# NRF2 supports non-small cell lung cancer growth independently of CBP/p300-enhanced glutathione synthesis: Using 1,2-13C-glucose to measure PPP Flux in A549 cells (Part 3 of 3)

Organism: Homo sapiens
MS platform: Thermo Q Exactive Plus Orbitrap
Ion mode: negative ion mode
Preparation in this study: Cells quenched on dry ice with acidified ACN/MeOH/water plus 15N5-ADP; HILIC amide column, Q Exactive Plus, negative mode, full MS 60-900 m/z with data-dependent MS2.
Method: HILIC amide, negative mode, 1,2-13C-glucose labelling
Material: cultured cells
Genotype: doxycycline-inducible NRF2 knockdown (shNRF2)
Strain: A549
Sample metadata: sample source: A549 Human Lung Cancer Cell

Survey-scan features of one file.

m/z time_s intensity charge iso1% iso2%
228.049 222 4.4e5 - - -
212.979 222 2.6e6 1 6 -
114.935 222 2.3e6 - - -
141.016 222 1.8e6 - - -
342.132 222 1.0e6 1 13 11
115.030 222 3.0e6 - - -
163.051 222 2.1e6 1 5 -
216.031 222 1.2e6 - - -
161.045 222 1.1e6 - - -
143.034 222 8.4e5 - - -
337.906 222 6.8e5 - - -
86.032 222 3.3e5 - - -
226.111 223 7.2e5 - - -
268.104 223 3.6e5 - - -
312.130 223 1.8e6 1 14 -
314.137 223 1.5e6 1 13 23
136.006 223 8.0e5 - - -
328.107 224 3.6e6 1 11 -
371.149 224 2.3e6 1 17 27
116.034 224 2.0e6 - - -
217.119 224 9.1e5 - - -
131.034 224 6.6e5 - - -
115.039 224 5.7e5 - - -
142.050 224 5.1e5 - - -
129.055 224 4.8e5 - - -
296.099 224 3.8e5 - - -
100.932 224 3.6e5 - - -
171.965 224 3.6e5 - - -
75.007 224 4.8e6 1 3 -
217.039 224 4.4e6 1 6 31
257.079 224 3.5e6 1 9 5
134.894 224 3.0e6 - - -
215.032 224 2.3e6 1 7 32
255.072 224 1.9e6 1 11 -
102.018 224 1.7e6 - - -
258.075 224 1.6e6 1 11 37
298.114 224 1.6e6 1 11 26
116.927 224 1.1e6 - - -
136.891 224 9.8e5 - - -
155.990 224 6.1e5 - - -
158.938 224 5.7e5 - - -
270.074 224 5.5e5 - - -
298.105 224 5.1e5 - - -
176.056 224 4.6e5 - - -
198.997 224 4.5e5 - - -
284.090 224 4.3e5 - - -
311.110 224 4.3e5 - - -
133.049 224 4.1e5 - - -
144.066 224 3.8e5 - - -
135.894 224 3.8e5 - - -
60.016 224 4.2e6 - - -
123.901 224 2.6e6 - - -
196.036 224 1.2e6 - - -
170.006 224 5.7e5 - - -
165.018 224 5.3e5 - - -
125.899 224 9.8e5 - - -
217.083 224 5.7e5 1 18 -
114.935 225 2.8e6 1 3 47
369.152 225 1.8e6 1 17 -
121.041 225 1.1e6 - - -
257.039 225 7.1e5 - - -
371.159 225 6.2e5 - - -
328.116 225 4.9e6 1 12 14
98.024 225 3.1e6 1 7 9
326.109 225 2.3e6 1 17 -
84.044 225 8.3e5 - - -
127.896 225 3.5e5 - - -
147.042 225 3.4e5 - - -
74.023 225 3.2e6 1 3 -
104.034 225 1.4e6 - - -
315.081 226 3.7e6 1 15 39
123.901 226 2.3e6 - - -
331.055 226 1.3e6 1 14 37
60.016 226 4.8e6 - - -
231.023 226 8.3e5 - - -
214.033 226 8.2e5 - - -
228.049 226 6.3e5 - - -
258.060 226 5.5e5 1 13 -
246.997 226 3.4e5 - - -
260.066 226 3.3e5 - - -
116.071 226 1.6e6 - - -
232.005 226 5.2e5 - - -
246.021 226 3.4e5 - - -
61.987 227 1.4e6 - - -
319.077 227 4.1e5 - - -
216.031 227 1.3e6 - - -
230.047 227 9.5e5 1 12 -
144.972 227 4.2e5 - - -
260.058 227 3.8e5 - - -
233.021 228 5.1e5 - - -
184.097 228 7.1e5 1 12 -
172.957 228 5.2e5 - - -
114.935 228 2.2e6 - - -
140.985 228 3.5e5 - - -
61.987 229 2.3e6 - - -
65.013 229 1.8e6 1 3 -
135.970 229 4.3e5 - - -
210.038 229 8.9e5 1 8 -
240.049 229 4.6e5 - - -
299.068 229 4.5e5 - - -
185.993 229 3.3e5 - - -
213.012 230 1.1e6 - - -
196.022 230 1.1e6 - - -
279.060 230 9.7e5 1 12 -
83.024 230 4.8e5 - - -
308.099 230 4.5e5 1 24 -
242.056 230 3.8e5 - - -
263.035 230 3.6e5 - - -
124.006 230 3.4e5 - - -
310.106 230 1.5e6 1 11 8
119.016 230 7.6e5 - - -
229.084 230 4.9e5 - - -
219.055 230 4.1e6 1 5 30
273.110 230 2.8e6 1 9 -
332.130 230 2.7e6 1 9 -
310.115 230 2.0e6 - - -
217.048 230 1.4e6 - - -
275.117 230 1.3e6 - - -
184.081 230 1.2e6 - - -
330.123 230 8.7e5 - - -
275.032 230 7.2e5 - - -
300.158 230 6.1e5 - - -
102.018 230 3.7e5 - - -
82.953 231 4.2e5 - - -
153.066 231 3.9e5 - - -
195.033 231 5.0e6 - - -
132.029 231 2.4e6 - - -
191.994 231 1.0e6 - - -
347.044 231 8.4e5 - - -
375.150 231 7.3e5 - - -
373.144 231 5.8e5 - - -
306.087 232 3.2e6 1 11 -
203.067 232 7.7e5 - - -
121.028 232 4.8e5 - - -
205.074 232 3.8e5 - - -
134.894 232 1.2e6 - - -
250.020 232 5.2e5 - - -
197.039 232 4.6e5 - - -
136.891 232 4.3e5 - - -
206.010 232 1.9e6 - - -
521.034 232 8.5e5 - - -
165.018 232 5.9e5 - - -
119.975 232 5.6e5 - - -
749.081 232 4.2e5 - - -
157.086 232 3.7e5 - - -
624.067 232 1.3e6 - - -
537.007 232 1.1e6 - - -
81.952 232 1.0e6 - - -
273.000 232 7.1e5 - - -
374.037 232 7.0e5 - - -
373.134 232 5.7e5 - - -
94.980 232 5.1e5 - - -
95.980 232 3.4e5 - - -
91.030 233 5.3e6 - - -
280.988 233 1.1e6 - - -
106.980 233 1.0e6 - - -
125.899 233 4.3e5 - - -
125.003 233 4.1e6 - - -
171.065 233 2.0e6 - - -
125.956 233 3.8e5 - - -
126.047 233 3.8e5 - - -
111.019 233 1.8e6 - - -
288.056 233 5.3e5 - - -
311.115 234 3.8e6 - - -
224.073 234 2.1e6 - - -
215.032 234 2.0e6 - - -
288.067 234 8.1e5 - - -
197.939 234 7.4e5 - - -
95.980 234 7.0e5 - - -
198.043 234 6.1e5 - - -
367.174 234 2.9e6 - - -
146.081 234 2.4e6 - - -
271.095 234 2.2e6 - - -
330.114 234 2.1e6 - - -
343.037 234 1.8e6 - - -
117.048 234 1.6e6 - - -
296.135 234 1.5e6 - - -
273.101 234 1.3e6 - - -
167.082 234 1.2e6 - - -
302.173 234 7.3e5 - - -
360.130 234 6.9e5 - - -
371.119 234 6.8e5 - - -
87.008 234 6.8e5 - - -
187.072 234 6.3e5 - - -
225.061 234 3.4e5 - - -
221.984 234 4.7e6 - - -
124.065 234 3.4e6 - - -
73.019 234 3.2e6 - - -
71.013 234 3.0e6 1 12 -
227.068 234 3.0e6 - - -
101.023 234 2.9e6 - - -
145.041 234 2.7e6 - - -
207.968 234 2.4e6 - - -
179.055 234 2.3e6 - - -
103.030 234 2.1e6 - - -
300.158 234 2.1e6 - - -
279.042 234 1.8e6 - - -
232.105 234 1.7e6 - - -
185.093 234 1.7e6 - - -
93.048 234 1.4e6 - - -
92.042 234 1.4e6 - - -
241.084 234 1.4e6 - - -
90.027 234 1.2e6 - - -
133.041 234 1.2e6 - - -
73.025 234 1.1e6 - - -
86.032 234 8.4e5 - - -
105.048 234 6.7e5 - - -
265.066 234 6.0e5 - - -
168.089 234 6.0e5 - - -
123.059 234 5.9e5 - - -
97.019 234 5.8e5 - - -
229.084 234 5.4e5 - - -
87.035 234 5.0e5 - - -
166.076 234 4.9e5 - - -
102.027 234 4.8e5 - - -
143.034 234 4.8e5 - - -
151.051 234 4.7e5 - - -
150.048 234 4.7e5 - - -
319.962 234 4.5e5 - - -
132.037 234 4.3e5 - - -
262.070 234 4.0e5 - - -
114.027 234 3.8e5 - - -
278.044 234 2.9e6 - - -
198.074 234 1.5e6 - - -
184.058 234 7.8e5 - - -
132.945 234 6.8e5 - - -
72.019 234 6.5e5 - - -
104.042 234 6.0e5 - - -
161.045 234 5.9e5 - - -
417.939 234 5.6e5 - - -
74.031 234 5.1e5 - - -
118.055 234 4.3e5 - - -
130.930 234 3.9e5 - - -
403.923 234 3.5e5 - - -
200.033 235 2.3e6 - - -
264.028 235 1.3e6 1 14 -
158.994 235 8.4e5 - - -
113.023 235 7.6e5 - - -
246.121 235 7.1e5 - - -
376.021 235 4.6e5 - - -
239.077 235 3.4e5 - - -
218.022 235 1.1e6 1 12 -
156.926 235 1.0e6 - - -
157.052 236 1.0e6 - - -
139.974 236 4.9e5 - - -
226.936 236 1.1e6 - - -
410.003 236 4.6e5 - - -
491.949 236 6.8e5 - - -
324.914 237 3.5e6 1 9 23
422.891 237 3.0e6 1 10 27
198.017 237 3.0e6 1 6 7
407.987 237 1.7e6 - - -
520.868 237 1.5e6 - - -
618.845 237 7.9e5 - - -
118.930 237 5.9e5 - - -
310.898 237 5.7e5 - - -
408.875 237 5.2e5 - - -
552.896 237 3.9e5 - - -
506.852 237 3.9e5 - - -
551.901 237 3.3e5 - - -
534.884 237 4.4e6 1 12 38
132.945 237 1.5e6 - - -
505.964 237 1.1e6 1 17 32
310.010 237 7.8e5 - - -
393.972 237 7.8e5 - - -
453.924 237 6.1e5 - - -
730.839 237 6.0e5 - - -
522.866 237 4.9e5 - - -
296.126 237 3.8e5 - - -
295.994 237 3.4e5 - - -
589.926 237 3.4e5 - - -
256.966 237 2.1e6 1 8 -
632.861 237 1.9e6 1 21 49
242.950 237 8.3e5 - - -
139.975 237 7.1e5 - - -
603.942 237 4.7e5 - - -
134.942 237 3.8e5 - - -
91.030 238 4.4e6 - - -
115.030 238 4.1e6 - - -
144.978 238 8.6e5 - - -
187.001 238 4.3e5 - - -
241.955 238 3.4e5 - - -
340.927 238 3.4e6 1 11 9
550.898 238 2.5e6 - - -
744.854 238 7.7e5 1 25 56
454.918 238 5.7e5 - - -
732.836 238 4.1e5 - - -
328.901 238 3.7e5 - - -
170.997 238 3.4e5 - - -
646.877 238 2.6e6 1 21 44
440.903 238 3.7e5 - - -
255.971 238 9.3e5 - - -
73.025 238 5.2e5 - - -
452.920 239 5.0e6 - - -
549.903 239 9.9e5 - - -
142.979 239 5.1e5 - - -
168.089 239 4.3e5 - - -
356.941 239 5.1e5 - - -
166.076 239 3.6e5 - - -
344.098 239 3.5e5 - - -
97.976 239 3.4e5 - - -
434.948 240 2.1e6 1 13 25
156.999 240 9.0e5 - - -
630.903 240 5.2e5 - - -
338.969 240 4.2e5 - - -
616.887 240 3.4e5 - - -
420.933 240 1.2e6 - - -
89.023 240 3.9e6 - - -
336.971 240 2.9e6 1 10 -
156.925 240 1.3e6 - - -
532.925 240 8.7e5 - - -
142.918 240 4.3e5 - - -
534.923 240 4.1e5 - - -
406.917 240 3.6e5 - - -
238.994 241 1.8e6 1 10 11
518.909 241 6.4e5 - - -
89.023 241 4.2e6 - - -
322.955 241 1.4e6 1 9 -
308.940 241 4.3e5 - - -
157.054 241 1.2e6 - - -
156.928 241 5.4e5 - - -
142.969 241 4.0e5 - - -
224.978 241 7.1e5 - - -
89.023 242 4.5e6 - - -
418.974 242 3.4e5 - - -
130.086 242 4.3e6 - - -
61.017 242 3.7e6 - - -
211.082 242 3.8e5 - - -
196.058 243 6.5e5 - - -
116.933 243 7.2e5 - - -
73.028 243 4.3e5 - - -
183.078 243 5.1e6 1 4 3
114.935 243 1.6e6 - - -
136.032 243 6.6e5 - - -
263.097 243 4.1e5 - - -
112.984 244 2.5e6 - - -
181.071 244 2.0e6 1 8 -
180.033 244 1.2e6 1 6 29
249.977 244 6.1e5 - - -
91.030 244 3.0e6 - - -
182.056 244 1.4e6 - - -
139.050 244 4.4e5 - - -
181.028 244 2.5e6 1 7 4
138.039 244 3.3e5 - - -
123.901 245 9.5e5 - - -
105.018 245 7.3e5 - - -
135.023 245 3.7e5 - - -
91.030 245 3.0e6 - - -
195.033 245 1.2e6 - - -
130.086 245 4.1e6 - - -
119.016 245 1.2e6 - - -
135.970 245 3.9e5 - - -
196.994 245 3.3e5 - - -
212.979 246 1.5e6 1 6 -
135.049 246 4.6e5 - - -
72.992 246 3.5e5 - - -
125.017 246 6.1e5 - - -
141.011 246 3.6e5 - - -
87.008 246 3.4e5 - - -
117.018 246 4.5e5 - - -
247.044 246 3.5e5 - - -
168.989 247 4.8e6 1 4 -
293.049 247 2.1e6 1 15 -
102.055 247 2.1e6 - - -
155.001 247 1.4e6 - - -
283.264 247 7.8e5 - - -
83.024 247 4.3e5 - - -
89.023 247 5.2e6 - - -
123.901 247 1.2e6 - - -
75.008 247 1.2e6 1 7 -
61.987 247 1.2e6 - - -
255.233 247 1.1e6 1 26 -
172.957 247 6.3e5 - - -
125.899 247 4.3e5 - - -
82.953 247 4.3e5 - - -
94.979 247 3.5e5 - - -
116.927 247 3.4e5 - - -
91.030 248 2.9e6 - - -
220.007 248 1.8e6 - - -
235.981 248 3.9e5 - - -
102.055 248 3.7e6 1 5 -
203.017 248 2.2e6 - - -
150.048 248 7.4e5 - - -
217.003 248 4.2e5 - - -
260.075 248 4.0e5 - - -
149.045 249 2.2e6 - - -
217.033 249 1.9e6 1 13 -
309.023 249 8.4e5 1 15 -
170.042 249 3.5e5 - - -
179.037 249 4.9e5 - - -
218.991 249 4.0e5 - - -
130.086 249 3.6e6 - - -
119.016 249 1.3e6 - - -
184.058 249 5.5e5 - - -
221.030 249 4.7e5 - - -
233.007 249 8.2e5 1 8 -
167.020 249 7.7e5 - - -
200.033 249 4.3e5 - - -
128.959 250 2.5e6 - - -
338.929 250 1.4e6 - - -
